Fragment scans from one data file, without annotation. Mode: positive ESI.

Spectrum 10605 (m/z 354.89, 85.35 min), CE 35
mz,intensity
354.90,999
285.02,948
336.15,832
310.82,505
337.13,487
331.89,431
266.99,388
345.06,349
284.38,330
309.87,303
280.07,297
326.81,257
313.16,198
331.14,194
292.14,188
312.17,187
264.97,180
267.94,169
328.30,157
269.06,150
250.00,147
329.00,141

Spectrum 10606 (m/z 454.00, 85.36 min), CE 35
mz,intensity
306.01,999
436.41,351
410.01,326
363.87,323
390.20,322
287.84,312
262.09,288
411.12,220
408.10,205
318.01,191
435.59,177
346.13,162
409.09,148
425.55,145
381.93,145
453.81,144
241.95,142
442.13,136
438.90,134
366.08,125
276.12,124
280.23,112

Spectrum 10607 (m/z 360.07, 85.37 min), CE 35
mz,intensity
359.80,999
315.92,480
349.85,446
316.97,436
342.27,341
348.27,296
294.84,295
331.80,293
350.72,276
290.00,264
341.48,226
337.81,212
357.50,199
287.97,193
315.13,184
272.05,182
304.07,175
299.94,170
286.47,165
333.76,165
234.24,160
334.91,153

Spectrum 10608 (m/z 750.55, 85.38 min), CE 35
mz,intensity
588.50,999
613.51,732
685.79,646
473.47,627
732.95,561
575.39,556
408.88,553
737.37,548
665.51,545
596.57,518
661.61,408
294.81,393
677.94,388
475.41,367
615.97,356
738.46,321
509.97,320
621.95,307
565.71,305
734.83,287
578.21,279
686.60,278

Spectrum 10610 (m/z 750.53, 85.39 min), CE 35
mz,intensity
588.44,999
613.35,803
473.50,713
665.50,664
738.44,588
685.92,556
733.80,509
661.36,495
686.66,487
732.77,447
408.95,442
475.45,430
596.51,424
575.41,405
467.04,390
741.65,380
677.88,369
294.74,363
580.84,359
621.94,350
737.47,338
485.38,335

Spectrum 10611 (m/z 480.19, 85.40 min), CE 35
mz,intensity
351.31,999
352.34,533
317.44,501
462.60,462
461.40,459
435.06,354
435.86,343
295.17,332
465.26,271
267.23,263
417.61,261
438.02,231
419.84,228
366.44,224
476.40,224
464.54,219
365.70,214
418.55,196
468.79,187
472.14,184
471.09,170
368.91,164

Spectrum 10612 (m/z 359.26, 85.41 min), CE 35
mz,intensity
341.17,999
315.03,576
359.06,502
299.02,494
349.55,403
334.04,366
271.06,299
335.91,289
333.01,233
289.04,227
316.04,215
284.96,211
303.04,191
332.07,186
341.99,174
335.14,163
355.17,150
353.60,148
301.22,141
347.15,136
286.94,128
322.06,127

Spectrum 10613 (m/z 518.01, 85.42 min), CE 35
mz,intensity
500.31,999
499.27,595
508.45,448
461.57,302
518.40,279
475.00,245
503.14,221
458.23,220
456.64,214
502.12,214
490.81,177
444.37,165
446.12,152
434.04,141
399.39,140
383.29,139
460.21,136
454.06,132
476.75,130
489.84,124
371.59,121
457.37,113

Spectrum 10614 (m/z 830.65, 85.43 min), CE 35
mz,intensity
813.06,999
818.94,929
817.22,909
815.02,844
748.58,575
619.53,408
738.05,397
768.20,332
761.55,324
764.47,316
769.04,294
718.35,239
814.01,203
720.30,195
812.28,186
755.56,178
749.32,178
502.20,157
644.37,155
571.52,155
667.43,146
689.77,145

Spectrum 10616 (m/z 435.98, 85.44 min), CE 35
mz,intensity
418.24,999
426.94,755
345.83,499
372.09,310
417.41,298
376.31,261
362.85,261
331.97,241
379.56,240
346.93,240
435.93,235
325.60,226
391.98,226
363.79,209
362.05,207
378.27,193
358.01,192
391.25,183
364.80,176
424.46,170
262.01,170
323.19,164

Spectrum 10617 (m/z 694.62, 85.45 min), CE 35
mz,intensity
465.14,999
466.28,897
294.98,846
394.15,728
461.58,571
395.18,556
437.25,433
296.05,382
438.27,327
267.13,265
497.14,258
467.11,251
396.32,209
318.22,191
268.15,189
349.23,157
439.42,154
420.33,146
677.53,132
620.38,128
366.17,124
546.29,123

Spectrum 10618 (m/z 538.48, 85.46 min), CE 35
mz,intensity
519.77,999
521.02,274
493.24,101
466.64,87
530.27,80
298.13,79
470.63,72
428.47,66
432.63,59
283.15,55
405.89,53
464.79,51
494.90,50
526.79,49
494.08,49
300.82,49
393.37,49
408.97,45
474.72,45
529.46,44
430.33,44
476.64,44

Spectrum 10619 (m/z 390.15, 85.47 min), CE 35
mz,intensity
371.39,999
334.13,703
372.07,309
297.40,250
317.55,245
381.42,233
363.80,228
376.07,224
346.16,202
345.23,193
374.80,186
241.93,157
380.31,143
325.57,131
259.46,131
318.66,130
382.83,129
378.99,119
278.75,111
233.67,104
319.86,98
366.70,97

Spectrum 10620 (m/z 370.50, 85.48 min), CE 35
mz,intensity
352.20,999
358.66,563
309.98,510
353.18,495
327.04,462
360.95,455
361.73,415
326.12,409
328.79,384
297.54,383
299.90,372
345.94,312
344.82,304
295.34,294
329.92,280
300.85,266
308.85,266
343.78,257
365.03,249
342.95,244
350.77,241
327.77,234

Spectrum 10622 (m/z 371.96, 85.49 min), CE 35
mz,intensity
371.65,999
362.33,552
354.16,480
353.34,461
327.99,335
346.09,333
300.95,277
365.85,260
308.02,257
328.89,228
357.57,226
258.18,223
297.75,192
363.16,181
287.58,179
302.04,171
327.03,167
300.05,155
358.90,151
360.74,146
356.02,141
369.57,141

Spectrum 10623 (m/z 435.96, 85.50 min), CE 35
mz,intensity
418.08,999
345.98,435
426.98,301
349.76,253
420.42,246
393.77,243
391.92,234
377.02,192
419.21,189
435.79,182
380.18,182
366.80,151
377.94,146
363.86,138
378.87,134
416.07,129
362.12,123
364.98,121
371.99,121
325.69,118
351.93,109
394.54,103

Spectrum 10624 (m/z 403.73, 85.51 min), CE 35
mz,intensity
385.21,999
386.29,898
404.02,636
358.64,571
359.75,492
394.40,490
329.12,348
387.28,344
345.34,324
361.13,322
377.77,304
395.57,294
351.71,283
331.02,250
288.12,249
343.15,206
392.21,200
331.92,194
374.52,191
337.85,181
328.07,178
379.73,175

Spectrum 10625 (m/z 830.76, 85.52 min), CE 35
mz,intensity
821.45,999
764.55,949
818.40,934
761.76,901
812.45,829
817.75,752
766.97,738
814.92,701
813.29,567
770.37,450
749.06,428
711.86,381
760.91,371
816.82,321
550.43,311
601.11,300
669.73,296
583.66,288
737.86,282
635.02,267
549.51,263
708.92,242

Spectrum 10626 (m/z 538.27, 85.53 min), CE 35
mz,intensity
519.63,999
520.88,741
298.66,205
466.71,183
474.27,148
428.52,121
494.36,110
432.75,97
482.84,97
283.17,97
300.74,94
426.93,93
281.06,90
529.78,87
525.90,83
478.32,82
522.94,79
390.01,79
299.99,79
347.07,76
464.01,71
537.87,71

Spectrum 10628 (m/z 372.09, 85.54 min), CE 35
mz,intensity
371.80,999
362.91,842
353.24,722
300.11,642
354.11,604
344.89,463
258.01,421
345.94,349
327.27,348
329.78,345
328.67,332
314.98,292
313.76,280
335.27,247
348.76,246
315.90,220
302.24,213
361.90,212
369.31,210
366.44,208
319.62,203
312.29,200

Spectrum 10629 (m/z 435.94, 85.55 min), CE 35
mz,intensity
418.11,999
435.62,479
427.19,461
345.86,264
424.59,220
361.24,208
417.32,196
308.07,169
331.77,167
317.31,165
325.60,158
376.12,152
420.55,147
363.86,133
412.92,132
428.15,130
288.30,123
378.17,123
362.87,121
377.01,115
369.26,110
394.97,110

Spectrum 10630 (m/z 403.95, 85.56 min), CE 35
mz,intensity
385.29,999
386.13,639
403.86,500
377.73,472
360.08,434
395.03,312
288.23,297
396.92,289
360.77,284
277.25,278
375.77,266
267.15,249
376.66,237
329.02,232
359.26,216
275.39,213
348.81,207
399.85,207
334.58,206
362.17,201
346.17,197
339.10,170

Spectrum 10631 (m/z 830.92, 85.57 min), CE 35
mz,intensity
814.77,999
816.56,843
748.54,639
812.80,602
762.23,520
653.99,417
751.55,397
770.51,394
788.03,372
811.06,341
763.36,321
786.26,285
695.10,277
752.79,277
817.29,268
642.21,264
794.39,254
821.97,247
633.04,246
292.26,241
701.69,239
634.62,208

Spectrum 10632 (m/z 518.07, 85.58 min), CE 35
mz,intensity
500.37,999
499.14,461
518.03,386
508.68,367
503.07,311
473.61,296
457.18,279
461.32,248
454.17,248
447.02,240
458.95,179
501.59,176
458.03,157
506.85,148
455.14,140
491.90,135
456.01,132
398.20,125
463.25,125
410.10,119
513.42,117
506.11,112

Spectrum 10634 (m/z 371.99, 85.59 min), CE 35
mz,intensity
371.75,999
354.32,980
353.30,937
327.83,774
362.77,671
258.05,546
345.89,411
315.46,371
369.93,361
302.18,349
283.91,340
299.69,330
306.48,309
301.01,309
308.11,305
347.65,285
335.27,283
344.92,273
314.50,271
366.59,264
361.89,259
246.12,253

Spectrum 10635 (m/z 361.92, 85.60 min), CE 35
mz,intensity
317.86,999
318.87,562
344.10,481
362.09,403
343.13,380
320.91,259
316.83,236
344.91,230
334.79,212
338.67,187
305.94,184
359.32,181
335.78,180
333.79,172
351.86,143
289.13,129
356.92,127
291.03,124
321.82,119
290.19,117
358.07,116
336.83,114

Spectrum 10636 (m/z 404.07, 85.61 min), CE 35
mz,intensity
385.15,999
403.79,983
386.28,900
395.46,752
360.13,687
361.07,670
331.36,518
378.72,473
375.82,364
380.96,351
288.22,348
329.98,345
345.44,337
315.10,293
377.83,284
348.34,276
267.13,273
342.87,262
332.47,236
393.77,235
389.13,219
347.30,209

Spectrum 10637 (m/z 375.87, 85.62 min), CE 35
mz,intensity
331.77,999
375.83,510
332.72,431
358.26,412
246.88,400
357.30,377
330.59,326
363.98,275
302.18,226
317.94,220
349.30,216
283.35,213
293.36,210
366.61,206
333.77,206
350.12,197
369.40,182
350.83,175
292.12,150
364.86,145
305.76,144
316.09,140

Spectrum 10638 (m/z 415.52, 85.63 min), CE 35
mz,intensity
344.64,999
341.21,674
397.17,645
327.18,486
370.97,479
388.84,302
398.28,215
391.78,192
304.70,177
287.10,176
371.85,174
346.27,174
296.89,146
415.78,144
387.00,144
373.97,139
398.97,135
299.07,131
342.09,125
356.06,125
340.23,123
298.16,122

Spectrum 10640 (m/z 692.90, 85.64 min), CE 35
mz,intensity
465.20,999
394.15,788
295.13,707
437.27,430
267.15,327
461.01,297
676.55,175
318.13,166
349.15,164
496.44,145
546.05,130
420.33,116
366.23,90
321.10,72
351.37,72
466.30,68
247.01,54
395.30,46
273.16,44
562.34,44
619.45,43
296.24,40
